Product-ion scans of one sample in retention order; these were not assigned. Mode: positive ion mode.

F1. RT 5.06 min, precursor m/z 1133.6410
strong (>30%): 542.2912 560.3055 561.2989 578.3135 635.3831
medium (5-30%): 502.2882 503.2997 520.3151 521.2875 538.3131 539.3199 543.3046 544.2679 560.2164 562.3109 579.3169 580.2979 600.2962

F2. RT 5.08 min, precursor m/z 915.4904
strong (>30%): 274.0912 282.2787
medium (5-30%): 167.0332 264.2675 283.2798 292.1033 300.2878 444.3301 462.3373 624.4003 915.4780
weak (<5%): 197.0436 256.0787 265.2630 275.0920 293.1095 324.2895 606.3887

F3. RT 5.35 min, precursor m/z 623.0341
strong (>30%): 477.9903 540.0054 558.0170 623.0322
medium (5-30%): 125.9907 289.9398 291.9363 331.9537 349.9624 351.9606 391.9748 393.9712 413.9801 415.9740 455.9866 457.9790 475.9959 541.0121

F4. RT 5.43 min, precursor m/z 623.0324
strong (>30%): 477.9875 540.0057 558.0175 623.0314
medium (5-30%): 289.9446 331.9554 333.9497 351.9555 352.9409 373.9655 393.9706 413.9785 415.9751 455.9882 457.9817 475.9931 478.9868 541.0104

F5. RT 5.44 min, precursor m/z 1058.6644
strong (>30%): 506.3286 507.3332
medium (5-30%): 381.3113 441.3307 442.3360 459.3448 504.3055 508.3346 522.2827 524.3398 544.2596
weak (<5%): 441.2791 464.2830 481.2980 482.2940 525.3381 538.2480 586.3041

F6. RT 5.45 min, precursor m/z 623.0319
strong (>30%): 477.9893 540.0065 558.0152 623.0330
medium (5-30%): 204.9752 289.9429 331.9557 351.9631 353.9540 393.9720 413.9761 415.9723 455.9871 457.9849 475.9955 541.0055
weak (<5%): 247.9310 478.9813

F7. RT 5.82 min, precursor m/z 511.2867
strong (>30%): 199.0217 217.0296 335.2543
medium (5-30%): 216.9844 218.0365 336.2638
weak (<5%): 105.0651 107.0448 107.0705 149.1276 161.1339 162.9916 163.1174 181.0127 235.0443 289.1738 317.2397 318.2531

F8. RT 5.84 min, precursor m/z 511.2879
strong (>30%): 217.0313 335.2548
medium (5-30%): 199.0237 336.2607 337.2805
weak (<5%): 104.1009 123.1171 149.1177 157.0131 161.1305 162.1391 181.0065 191.1717 199.0741 218.0315 338.2750 363.2956 449.1970

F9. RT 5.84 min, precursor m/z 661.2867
strong (>30%): 313.1512
medium (5-30%): 190.0842 205.0971 255.1156 283.1108 300.1496 314.1578 315.1346 341.1440 455.1825 457.1910 661.2853
weak (<5%): 115.0390 162.0906 287.1372 299.1358 301.1164 458.1901

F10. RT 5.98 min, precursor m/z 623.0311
strong (>30%): 477.9864 540.0065 558.0161 623.0306
medium (5-30%): 165.0912 289.9442 331.9550 351.9626 353.9546 393.9690 395.9606 413.9765 415.9718 455.9884 475.9949 478.9853 541.0042 559.0218

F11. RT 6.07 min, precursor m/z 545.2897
strong (>30%): 142.9382 545.2867
medium (5-30%): 104.1080 184.0731 485.2575
weak (<5%): 110.1141 144.9347 146.9689 146.9821 149.1420 160.9492 215.1823 258.0899 339.2894 367.3246 459.2434 486.2330 486.2699

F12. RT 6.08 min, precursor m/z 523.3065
strong (>30%): 184.0714 339.2883
medium (5-30%): 98.9812 104.1045 124.9966 148.0031 155.0094 185.0735 340.2925 352.2838 407.3296 425.3368 443.3544
weak (<5%): 173.0186 231.0491 265.2504 486.2204 486.2770

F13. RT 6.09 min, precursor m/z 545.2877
strong (>30%): 142.9379 545.2853
medium (5-30%): 95.0870 140.0678 144.9350 184.0746 207.9944 339.2880 441.2214 485.2637
weak (<5%): 104.0991 109.0958 120.9655 160.9510 174.1312 459.2226 459.2494 460.2381

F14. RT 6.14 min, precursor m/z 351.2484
strong (>30%): 184.0739 264.2667 351.2483
medium (5-30%): 107.0861 121.1007 125.0002 185.0736 265.2773
weak (<5%): 201.1623 205.1043 222.0895 256.2583 299.2060 349.1933

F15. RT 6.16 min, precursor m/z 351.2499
strong (>30%): 184.0722 264.2651 351.2502
medium (5-30%): 98.9848 124.9980 265.2641
weak (<5%): 95.0707 96.0804 161.9917 189.0944 243.9753 292.2977 349.2030

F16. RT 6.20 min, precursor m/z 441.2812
strong (>30%): 199.0205
medium (5-30%): 95.0857 98.9798 109.0951 147.0023 159.0249 160.0356 160.1060 162.9988 171.0854 177.0451 181.0074 251.0047 259.2430 311.1489 359.2460 441.2847

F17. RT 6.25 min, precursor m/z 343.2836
strong (>30%): 184.0729 264.2715
medium (5-30%): 97.0616 125.0019 149.1282 176.1471 185.0583 195.1328 230.2461 264.2138 265.2816 327.0749

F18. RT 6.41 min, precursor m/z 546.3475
strong (>30%): 104.1049 146.9813 487.2785
medium (5-30%): 105.1081 140.0659 184.0732 277.1713 341.3005 342.3091 488.2809 544.2704 546.3464
weak (<5%): 142.9356 240.1069 443.2546 488.2194 489.2823 544.2382

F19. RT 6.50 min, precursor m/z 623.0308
strong (>30%): 477.9877 540.0042 623.0291
medium (5-30%): 269.9348 287.9484 289.9436 331.9534 351.9597 373.9668 393.9659 413.9721 415.9663 455.9854 457.9869 475.9860 478.9882 541.0084 558.0184

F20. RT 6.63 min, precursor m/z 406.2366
strong (>30%): 406.2347
medium (5-30%): 184.0714 186.0883 187.1389 219.0944 264.2669

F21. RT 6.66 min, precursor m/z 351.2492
strong (>30%): 184.0717 264.2664
medium (5-30%): 124.9977 185.0741 265.2725
weak (<5%): 98.9852 265.2217

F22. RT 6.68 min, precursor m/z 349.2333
strong (>30%): 184.0730 264.2662
medium (5-30%): 106.0758 107.0789 125.0010 159.1218 241.1152 264.2293 265.2370
weak (<5%): 98.9708 133.1076 135.0880 163.1507 172.9681 256.2571 265.2651

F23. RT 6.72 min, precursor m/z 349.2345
strong (>30%): 184.0729 264.2688
medium (5-30%): 95.0612 98.9789 124.9957 185.0748 208.9969 307.1697
weak (<5%): 104.1072 133.1058 149.1324 347.3587

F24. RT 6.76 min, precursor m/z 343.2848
strong (>30%): 184.0732 264.2654
medium (5-30%): 125.0014 185.0726 256.2657 265.2703
weak (<5%): 95.0851 113.0177 167.1520 187.1439 198.1426 205.1649 326.9431 327.0807

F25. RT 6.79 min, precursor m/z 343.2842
strong (>30%): 184.0724 264.2665
medium (5-30%): 125.0000 185.0757 186.0768 265.2602
weak (<5%): 95.0869 105.0388 115.0781 143.0140 147.1172 167.1193 184.0216 256.2653 264.2221 265.2227

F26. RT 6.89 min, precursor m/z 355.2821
strong (>30%): 184.0727 264.2686
medium (5-30%): 105.0723 108.0748 121.1009 124.9993 133.0642 185.0812 245.2193 257.2363 263.2138 265.2229 265.2659
weak (<5%): 95.0820 96.9892 104.1095 186.0785 263.2424

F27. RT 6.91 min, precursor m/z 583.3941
strong (>30%): 303.1910
medium (5-30%): 119.0845 133.1021 161.1309 175.1522 304.1909 369.3425 387.3659
weak (<5%): 109.0999 135.1125 177.1663 203.1749 215.1807 217.1940 219.1852 229.1950 287.2687 388.3590

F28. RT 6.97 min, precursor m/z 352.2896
strong (>30%): 184.0725 264.2659
medium (5-30%): 124.9987 185.0754 256.2605 265.2683

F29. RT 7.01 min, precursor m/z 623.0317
strong (>30%): 477.9884 540.0063 623.0324
medium (5-30%): 289.9503 331.9539 351.9608 353.9475 393.9700 395.9648 413.9813 415.9688 455.9901 475.9930 540.9969 558.0174
weak (<5%): 125.9890 287.9472 478.9920

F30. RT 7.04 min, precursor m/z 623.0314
strong (>30%): 477.9899 540.0092 558.0172 623.0349
medium (5-30%): 287.9448 289.9467 329.9536 331.9537 351.9588 353.9526 393.9702 413.9754 415.9725 455.9872 457.9803 475.9931 541.0085 559.0161

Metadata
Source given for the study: animalia
Instrument: maXis
Preparation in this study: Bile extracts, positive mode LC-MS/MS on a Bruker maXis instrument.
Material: bile
Method: positive mode LC-MS/MS, maXis
Project: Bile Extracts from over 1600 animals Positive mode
